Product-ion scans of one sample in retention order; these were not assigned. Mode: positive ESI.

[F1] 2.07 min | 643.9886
129.105: 32 / 186.966: 21 / 187.014: 20 / 196.916: 15 / 201.963: 17 / 204.110: 15 / 206.978: 19 / 246.156: 22 / 254.928: 16 / 277.987: 22 / 282.111: 27 / 333.408: 22 / 340.977: 17 / 342.993: 15 / 346.910: 21 / 354.961: 17 / 370.874: 26 / 388.905: 16 / 414.930: 24 / 435.223: 21 / 451.994: 17 / 461.106: 22 / 495.235: 17 / 535.032: 16 / 535.131: 24 / 577.804: 19 / 579.010: 17 / 591.904: 20 / 602.023: 39 / 622.035: 17 / 637.962: 28 / 640.915: 25 / 641.006: 100 / 641.094: 15 / 641.499: 59 / 642.289: 26

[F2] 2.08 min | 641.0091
126.054: 26 / 138.056: 33 / 167.008: 26 / 190.093: 26 / 204.021: 36 / 210.926: 38 / 221.037: 31 / 228.086: 29 / 240.997: 29 / 307.955: 25 / 309.953: 26 / 310.939: 36 / 313.206: 34 / 323.013: 25 / 329.956: 26 / 331.220: 26 / 337.212: 25 / 338.091: 25 / 361.049: 25 / 388.068: 25 / 396.844: 33 / 397.145: 27 / 400.474: 34 / 402.486: 26 / 406.943: 25 / 410.171: 27 / 418.972: 28 / 457.472: 28 / 460.417: 32 / 462.847: 39 / 487.899: 32 / 551.225: 28 / 570.120: 28 / 602.027: 100 / 622.022: 32 / 635.913: 28

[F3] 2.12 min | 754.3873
126.052: 15 / 136.089: 8 / 138.053: 8 / 140.073: 7 / 156.075: 12 / 173.128: 7 / 186.029: 8 / 203.022: 8 / 204.087: 11 / 209.092: 53 / 258.113: 9 / 306.155: 18 / 328.024: 14 / 337.108: 8 / 397.166: 8 / 403.194: 8 / 405.052: 12 / 412.029: 9 / 417.993: 9 / 446.202: 9 / 449.259: 15 / 468.412: 10 / 479.833: 9 / 481.956: 9 / 485.813: 9 / 487.710: 9 / 502.511: 9 / 524.582: 9 / 546.297: 13 / 609.532: 8 / 622.032: 12 / 672.263: 12 / 707.389: 8 / 713.988: 8 / 746.333: 8 / 754.389: 100

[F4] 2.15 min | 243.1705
84.080: 77 / 85.079: 8 / 86.092: 6 / 99.987: 4 / 117.999: 6 / 126.065: 6 / 152.089: 5 / 160.913: 4 / 185.037: 6 / 192.016: 5 / 197.127: 6 / 199.180: 4 / 201.063: 7 / 219.011: 5 / 221.073: 5 / 221.153: 5 / 235.896: 4 / 243.172: 100

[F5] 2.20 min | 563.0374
133.100: 2 / 137.001: 2 / 151.038: 2 / 156.011: 2 / 163.058: 3 / 167.142: 4 / 209.021: 2 / 209.152: 3 / 256.062: 3 / 257.104: 3 / 264.895: 2 / 271.030: 13 / 277.946: 3 / 291.183: 2 / 293.014: 100 / 293.109: 3 / 294.017: 4 / 295.014: 12 / 310.181: 2 / 311.019: 9 / 334.089: 3 / 363.015: 4 / 382.084: 2 / 409.189: 2 / 423.153: 2 / 425.496: 2 / 438.953: 2 / 439.174: 3 / 443.957: 3 / 445.171: 3 / 448.912: 3 / 513.146: 3 / 517.038: 2 / 535.196: 3 / 560.214: 2 / 560.763: 3

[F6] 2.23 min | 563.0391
116.020: 3 / 148.059: 2 / 156.011: 4 / 174.034: 3 / 205.111: 3 / 243.939: 3 / 286.962: 2 / 293.014: 100 / 293.141: 2 / 294.015: 18 / 295.013: 15 / 295.987: 2 / 296.011: 2 / 296.120: 3 / 310.995: 3 / 311.024: 3 / 312.976: 3 / 313.022: 2 / 340.878: 2 / 344.997: 3 / 348.888: 2 / 349.152: 2 / 363.012: 2 / 382.947: 2 / 396.444: 2 / 412.487: 2 / 418.061: 3 / 426.217: 2 / 428.709: 3 / 447.940: 2 / 508.654: 2 / 509.542: 2 / 510.568: 2 / 511.897: 2 / 514.453: 3 / 549.270: 2

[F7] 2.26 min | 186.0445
84.043: 5 / 84.963: 3 / 91.057: 4 / 98.019: 12 / 103.053: 4 / 105.071: 11 / 107.027: 13 / 107.050: 4 / 116.029: 15 / 119.949: 4 / 121.022: 20 / 121.068: 4 / 126.115: 3 / 129.869: 7 / 130.028: 100 / 130.172: 4 / 131.043: 5 / 139.035: 21 / 142.055: 6 / 145.930: 5 / 146.036: 5 / 163.045: 6 / 164.939: 4 / 165.048: 6 / 177.037: 7

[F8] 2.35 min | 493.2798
87.924: 7 / 119.050: 8 / 128.941: 9 / 129.103: 13 / 141.031: 5 / 153.060: 5 / 163.060: 6 / 167.040: 5 / 169.136: 7 / 181.952: 7 / 186.124: 6 / 187.006: 6 / 191.051: 5 / 214.188: 6 / 229.060: 6 / 231.986: 7 / 246.966: 6 / 250.085: 6 / 262.906: 6 / 263.145: 6 / 265.088: 14 / 265.893: 5 / 266.095: 7 / 292.167: 6 / 315.112: 6 / 331.004: 5 / 335.067: 7 / 348.126: 7 / 379.008: 7 / 413.029: 7 / 435.463: 5 / 455.833: 5 / 476.253: 9 / 477.267: 6 / 478.884: 6 / 493.284: 100

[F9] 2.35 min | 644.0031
139.038: 5 / 173.092: 5 / 203.960: 6 / 215.135: 7 / 248.898: 7 / 252.934: 5 / 289.794: 4 / 324.928: 4 / 347.848: 5 / 349.104: 5 / 378.704: 5 / 393.465: 6 / 410.673: 7 / 435.978: 4 / 452.011: 5 / 455.986: 4 / 456.954: 6 / 486.517: 4 / 494.255: 5 / 505.264: 5 / 529.091: 6 / 534.798: 6 / 545.304: 6 / 549.427: 4 / 577.025: 5 / 578.442: 5 / 582.018: 4 / 582.989: 4 / 602.028: 14 / 603.724: 5 / 617.988: 5 / 641.007: 13 / 641.239: 5 / 641.369: 6 / 641.497: 8 / 644.009: 100

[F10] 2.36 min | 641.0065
126.056: 14 / 156.075: 13 / 160.971: 18 / 171.091: 12 / 182.047: 11 / 212.133: 19 / 215.137: 12 / 228.952: 11 / 229.110: 16 / 251.086: 14 / 331.976: 15 / 341.089: 14 / 350.952: 12 / 352.997: 23 / 362.061: 14 / 395.058: 20 / 399.793: 23 / 400.393: 11 / 412.115: 16 / 427.215: 14 / 449.930: 15 / 459.955: 21 / 519.466: 20 / 538.037: 15 / 539.566: 15 / 543.172: 12 / 558.887: 17 / 562.013: 20 / 562.205: 12 / 568.132: 14 / 575.945: 15 / 591.196: 15 / 598.969: 20 / 602.024: 28 / 615.811: 14 / 640.997: 100

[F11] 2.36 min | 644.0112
120.978: 4 / 155.082: 3 / 158.085: 3 / 177.065: 3 / 191.032: 3 / 193.106: 4 / 215.141: 6 / 222.042: 4 / 247.931: 3 / 256.838: 5 / 287.958: 5 / 301.092: 4 / 306.124: 4 / 308.079: 3 / 359.939: 4 / 370.387: 4 / 401.008: 4 / 436.138: 4 / 457.713: 4 / 460.961: 4 / 472.028: 3 / 500.207: 4 / 500.467: 5 / 517.899: 3 / 552.801: 3 / 561.999: 4 / 562.163: 4 / 572.901: 3 / 574.828: 5 / 580.938: 4 / 602.020: 9 / 622.029: 5 / 641.004: 24 / 641.498: 10 / 641.992: 3 / 644.011: 100

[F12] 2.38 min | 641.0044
127.055: 42 / 130.069: 35 / 248.917: 42 / 254.930: 35 / 289.952: 42 / 319.062: 35 / 324.150: 37 / 327.988: 37 / 341.007: 56 / 391.978: 45 / 395.069: 39 / 401.158: 37 / 407.973: 37 / 422.070: 56 / 428.956: 37 / 469.465: 37 / 477.526: 35 / 486.092: 48 / 493.269: 61 / 500.185: 35 / 500.689: 63 / 522.824: 45 / 523.659: 40 / 540.003: 39 / 548.236: 37 / 550.425: 52 / 567.173: 35 / 577.631: 53 / 586.291: 52 / 602.025: 71 / 603.177: 37 / 608.956: 35 / 622.033: 100 / 631.304: 37 / 632.593: 47 / 637.925: 58

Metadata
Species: Homo sapiens
Mass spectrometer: impact
Clinical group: healthy
Method: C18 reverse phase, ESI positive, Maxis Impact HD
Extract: ethanol-water (9:1)
Material: feces
Time: day 12
Project: Malawi Legume Study
MassIVE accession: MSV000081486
